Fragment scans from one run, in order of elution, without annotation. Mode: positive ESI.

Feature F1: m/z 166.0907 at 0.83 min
Big peaks: [120.0812]
Small peaks: [102.9722 103.0536 107.0480 121.0822 122.0953 124.0870 132.0454 149.0645 162.0059]

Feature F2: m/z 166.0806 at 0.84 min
Big peaks: [120.0827]
Mid-size peaks: [121.0851]
Small peaks: [103.0556 104.0595 131.0531 143.9999 149.0600 150.0545]

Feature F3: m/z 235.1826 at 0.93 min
Big peaks: [235.1797]
Mid-size peaks: [86.0971]
Small peaks: [87.1032 151.9274 173.0810]

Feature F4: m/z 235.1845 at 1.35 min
Big peaks: [86.0971 125.0318]
Mid-size peaks: [99.9869]

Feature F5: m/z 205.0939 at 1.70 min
Big peaks: [188.0714]
Mid-size peaks: [189.0711 205.0966]
Small peaks: [144.0865 146.0580 147.0650 160.0774 170.0578 181.0373 187.1355 187.9934 188.2155 190.0755]

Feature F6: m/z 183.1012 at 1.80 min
Big peaks: [183.0981]
Mid-size peaks: [159.9681]
Small peaks: [113.9686 141.9403 141.9546 162.0040 165.0918 176.1307 177.9743]

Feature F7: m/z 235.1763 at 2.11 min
Big peaks: [86.0949]
Mid-size peaks: [87.0989 100.1090 189.0450 211.9745 229.9922]

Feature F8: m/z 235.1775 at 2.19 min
Big peaks: [235.1801]
Mid-size peaks: [86.0967]
Small peaks: [131.0333 134.0977 212.9626 217.0372]

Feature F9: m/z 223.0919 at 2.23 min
Big peaks: [223.0938]
Mid-size peaks: [139.9928 141.9562 159.9700 165.0949 181.0882]

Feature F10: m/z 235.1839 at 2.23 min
Big peaks: [235.1805]
Mid-size peaks: [86.0965]
Small peaks: [125.0337 174.0181 217.0415]

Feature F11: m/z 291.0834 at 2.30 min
Big peaks: [123.0442 139.0389 291.0872]
Mid-size peaks: [167.0617 179.0715 186.1191 235.1847 249.0777 263.1460 273.0902]
Small peaks: [208.0633 257.0082 257.1024]

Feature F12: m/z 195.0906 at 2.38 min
Big peaks: [195.0876]
Mid-size peaks: [163.0408 177.0504]
Small peaks: [138.0624 148.0774 167.1086]

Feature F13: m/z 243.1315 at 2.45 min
Big peaks: [197.1302 243.1311]
Mid-size peaks: [132.0995 215.0722 225.1320 241.0340]
Small peaks: [120.0792 169.0486 179.1309]

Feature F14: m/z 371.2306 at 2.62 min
Big peaks: [177.1157 371.2317]
Mid-size peaks: [133.0896 221.1449 239.1411]
Small peaks: [89.0597 90.0632 207.8918 208.0156 274.9633 275.0848 298.9316]

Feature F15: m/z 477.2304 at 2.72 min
Big peaks: [477.2319]
Mid-size peaks: [89.0631 133.0523 459.2749 460.2867]
Small peaks: [80.9472 131.0680 203.0676 233.1169 236.7461 245.1181 249.1165 263.0989 295.1025 307.0564 327.1851 391.1756 418.0875 419.6520 435.7354 451.1573 475.1286]

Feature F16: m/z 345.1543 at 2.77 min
Big peaks: [345.1540]
Mid-size peaks: [153.0623 181.0853 187.1500 207.0639 236.0359 343.1712]
Small peaks: [223.0507 261.0935]

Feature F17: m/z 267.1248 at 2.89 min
Big peaks: [249.1108]
Mid-size peaks: [157.0490 159.0830 175.0598 203.0923 250.1174]
Small peaks: [133.0211 157.0164 158.0476 166.0763 171.0472 173.0612 181.1190 183.0907 187.0941 203.0520 204.0915 207.0996 213.0705 216.0769 231.0526 237.1162]

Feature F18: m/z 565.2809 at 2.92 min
Big peaks: [565.2815]
Small peaks: [133.0907 175.0980 181.0575 206.0241 227.0030 241.0395 251.0969 271.0722 309.1293 354.1133 368.0746 416.1559 439.2638 443.3422 495.1783 541.4240 545.3223 547.3329 563.1408 563.2880 563.6969]

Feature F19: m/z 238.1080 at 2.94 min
Big peaks: [120.0811 166.0855 192.0985 193.1020 238.1117]
Mid-size peaks: [131.0869 174.0726 213.9271 219.0692 221.1051 236.1859]

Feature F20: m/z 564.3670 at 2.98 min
Big peaks: [547.3350 548.3245 564.3588]
Mid-size peaks: [133.0875 177.1092 199.0401 208.9280 221.1353 241.0135 413.0366 415.2461 458.9305 503.2968 544.0988 545.3099 549.3408]
Small peaks: [223.0962 263.0864 324.8422 365.0678 528.1225 544.3024]

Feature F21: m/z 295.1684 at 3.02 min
Big peaks: [295.1644]
Mid-size peaks: [133.0833 207.0533 236.0812 237.0909 261.1210 279.1396]
Small peaks: [98.0644 121.0310 133.0645 139.0480 197.0041 199.1947 237.1188 255.0089 277.0944]

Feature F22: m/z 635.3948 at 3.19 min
Big peaks: [89.0610 133.0861 177.1072 221.1382 263.0561]
Mid-size peaks: [219.1189 235.1355 238.1079 265.1610 265.7728 283.0898 295.0256 309.1774 327.1901 363.1869 365.1895 366.9456 381.1088 415.2679 442.2754 503.0166 591.3497]

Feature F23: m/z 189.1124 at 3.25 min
Big peaks: [189.1110]
Mid-size peaks: [167.9764]

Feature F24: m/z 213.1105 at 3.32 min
Big peaks: [213.1083]
Mid-size peaks: [145.0486 162.0020 167.1067 176.1527 180.0189 181.0489 195.1035 196.1259 208.9954]
Small peaks: [170.0825 189.9883 211.0871]

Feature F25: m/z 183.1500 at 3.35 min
Big peaks: [156.1363 159.9695 183.1519]
Mid-size peaks: [131.9706 135.0014 155.0634 157.1456 158.9415 161.9686]
Small peaks: [156.8423 160.9642 177.9750]

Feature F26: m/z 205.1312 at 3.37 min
Big peaks: [205.1329]
Mid-size peaks: [178.1205]
Small peaks: [179.1271]

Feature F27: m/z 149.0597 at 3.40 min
Big peaks: [105.0361 149.0592]

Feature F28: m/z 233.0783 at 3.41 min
Big peaks: [233.0787]
Small peaks: [86.0970 210.0295]

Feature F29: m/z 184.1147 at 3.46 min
Big peaks: [161.1004 184.1157]
Mid-size peaks: [77.0048 93.0386]
Small peaks: [95.0117 99.9677 159.9754 160.9662]

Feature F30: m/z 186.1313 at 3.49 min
Big peaks: [163.1152 186.1320]
Mid-size peaks: [181.1259]
Small peaks: [101.9388 127.0940 144.0018 145.1044]

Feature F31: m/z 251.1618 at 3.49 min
Big peaks: [251.1587]
Mid-size peaks: [83.0277 222.9191 233.1552 235.1832 247.0809]
Small peaks: [109.0995]

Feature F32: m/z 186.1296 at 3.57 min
Big peaks: [163.1155 181.1275 186.1305]
Mid-size peaks: [121.0674 125.0345 125.9920 128.0908 145.1033 164.1149]
Small peaks: [127.1668 162.9918]

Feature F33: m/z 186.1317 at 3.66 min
Big peaks: [163.1177 181.1273 186.1312]
Mid-size peaks: [125.0213 127.0925 145.1039 164.1193]
Small peaks: [75.0258 121.0679 122.9285 141.1078]

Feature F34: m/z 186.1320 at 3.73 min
Big peaks: [163.1162 181.1241 186.1316]
Mid-size peaks: [145.1023 146.1058 164.1150]
Small peaks: [113.9643 115.0605 127.0961 127.1213 128.9461 140.1088 177.0178 177.0476 181.9458]

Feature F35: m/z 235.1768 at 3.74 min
Big peaks: [235.1808]
Mid-size peaks: [86.0959]
Small peaks: [99.9910 175.0710 194.9968 211.0663 212.9675]

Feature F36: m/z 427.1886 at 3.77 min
Big peaks: [137.0591 249.1286 427.1837]
Mid-size peaks: [179.0721 210.1193 248.9149 291.1383 292.1360 359.9933 370.1177 385.0796 391.2433 393.2382 411.2280]
Small peaks: [224.8861 306.0869 345.0706 353.0771 384.1714 390.9646 423.0796 425.2936]

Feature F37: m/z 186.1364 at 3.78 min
Big peaks: [163.1161]
Mid-size peaks: [164.1182 181.1277 182.1267]
Small peaks: [79.0256 127.0977 128.9514 140.9997 145.1020 181.0108]

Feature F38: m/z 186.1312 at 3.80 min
Big peaks: [163.1173 186.1301]
Mid-size peaks: [145.1051]
Small peaks: [77.0060 89.0425 93.0394 123.1192 127.0934 163.9995 164.1180 181.1281 182.1287]

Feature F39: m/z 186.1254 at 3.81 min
Big peaks: [163.1151 181.1256]
Mid-size peaks: [99.0598]
Small peaks: [95.0121 105.0698 119.9745 145.1106 146.1082 164.1205 165.1122 177.0288 181.0760 181.9395 182.1312]

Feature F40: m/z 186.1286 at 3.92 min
Big peaks: [145.1048 163.1140 164.1192 181.1278 186.1310]
Small peaks: [75.0256 89.0452 100.0655 161.0967 163.8866 181.9462 182.1239]

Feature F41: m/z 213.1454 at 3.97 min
Big peaks: [213.1464]
Mid-size peaks: [168.1416]
Small peaks: [100.0816 137.1050 167.1004 195.0728]

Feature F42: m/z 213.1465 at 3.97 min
Big peaks: [213.1473]
Mid-size peaks: [100.0489 125.0957]
Small peaks: [138.9991 143.9939]

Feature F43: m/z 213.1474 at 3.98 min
Big peaks: [213.1453]
Mid-size peaks: [162.0175]

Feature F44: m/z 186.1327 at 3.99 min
Big peaks: [163.1137 181.1237 186.1294]
Mid-size peaks: [99.0647 107.0539 144.1440 145.1054 146.1151 164.1155]
Small peaks: [95.0118 101.0379 127.0936 129.0998 163.0859]

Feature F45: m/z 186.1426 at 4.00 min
Big peaks: [163.1135]
Mid-size peaks: [107.0540 145.0941 164.1144 181.1122]
Small peaks: [88.0205 89.0462 99.0637 100.0623 114.9322 127.0953 128.0947 146.1066 146.9533 161.0886 161.1171 163.9250 165.1051 181.9553 182.1241]

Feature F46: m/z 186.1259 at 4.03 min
Big peaks: [163.1163 181.1243]
Mid-size peaks: [145.1050 164.1125]
Small peaks: [97.9911 121.0622 158.0072 161.9572 164.1337]

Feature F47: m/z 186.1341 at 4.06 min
Big peaks: [163.1130 181.1247]
Mid-size peaks: [127.0916 146.1046 164.1156]
Small peaks: [97.9891 99.0629 100.9545 107.0844 121.0643 171.9894 182.1311 183.1202]

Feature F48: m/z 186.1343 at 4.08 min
Big peaks: [163.1134 181.1251 186.1317]
Small peaks: [102.0451 115.0593 116.9708 120.9918 121.0642 128.0928 144.0973 145.1052 146.1015 164.1157 167.1371 169.0866 180.0199 181.0919 182.1272]

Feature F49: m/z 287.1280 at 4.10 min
Big peaks: [201.0499]
Mid-size peaks: [162.0521 165.0743 203.0346 234.9345 241.0361 243.0244 285.0398 287.1300]
Small peaks: [166.0797 167.0538 196.9356 202.0480 265.0952 266.1006]

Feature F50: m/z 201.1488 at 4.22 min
Big peaks: [201.1468]
Mid-size peaks: [185.1545]

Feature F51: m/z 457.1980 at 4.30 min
Big peaks: [153.0185 174.0302 181.0474 195.1028 239.1373 241.1396 245.0910 266.9886 277.1321 320.1311 325.1576 342.8314 344.9713 347.0547 372.1465 375.2092 407.2291 440.2011]
Mid-size peaks: [289.1439 291.0528 297.1441]

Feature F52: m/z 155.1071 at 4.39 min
Big peaks: [109.1029 110.1026 155.1103]
Mid-size peaks: [93.0718 107.0818 110.9801]

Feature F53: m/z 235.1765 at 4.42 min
Big peaks: [86.0957]
Mid-size peaks: [161.0871 177.0858 194.9500 210.9656 233.1099 233.1888]
Small peaks: [131.9724 207.1647]

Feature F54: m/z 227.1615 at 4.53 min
Big peaks: [227.1621]
Mid-size peaks: [97.9952 99.0442 113.0598 119.0912]
Small peaks: [116.0401 151.1436 175.1460]

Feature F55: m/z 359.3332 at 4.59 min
Big peaks: [240.2314]
Mid-size peaks: [139.0486 241.2325 293.0249]
Small peaks: [121.0943 150.0604 232.9470 243.0816 314.0532 315.1101 343.2073 351.1368 357.2361 357.2752]

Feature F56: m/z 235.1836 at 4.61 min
Big peaks: [235.1814]
Mid-size peaks: [86.0961]
Small peaks: [125.0322 141.0891 178.0490 192.9591 198.9127 229.9974]

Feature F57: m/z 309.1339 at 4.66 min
Big peaks: [309.1305]
Small peaks: [262.1544 289.1370 291.1216 293.2055 307.1860]

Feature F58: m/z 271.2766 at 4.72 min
Big peaks: [240.2300]
Mid-size peaks: [233.2325 241.2317 249.1232 254.2427]
Small peaks: [165.1654 242.2091 242.2309]

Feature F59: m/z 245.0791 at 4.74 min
Big peaks: [245.0806]
Mid-size peaks: [185.1244 233.0614]
Small peaks: [143.1043]

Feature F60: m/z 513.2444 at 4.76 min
Big peaks: [87.0429 131.0755 133.0856 177.1107 178.1181 183.1026 203.1292 211.1209 213.0789 221.1461 244.1076 245.1550 287.1526 329.2001 386.2002 398.9986 443.3030 447.2599 471.0633 489.9255 498.2115 510.2716]

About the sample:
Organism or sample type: Homo sapiens
Mass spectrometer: maXis
Preparation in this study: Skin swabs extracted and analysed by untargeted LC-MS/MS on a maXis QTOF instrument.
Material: skin swab
Clinical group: healthy
Project: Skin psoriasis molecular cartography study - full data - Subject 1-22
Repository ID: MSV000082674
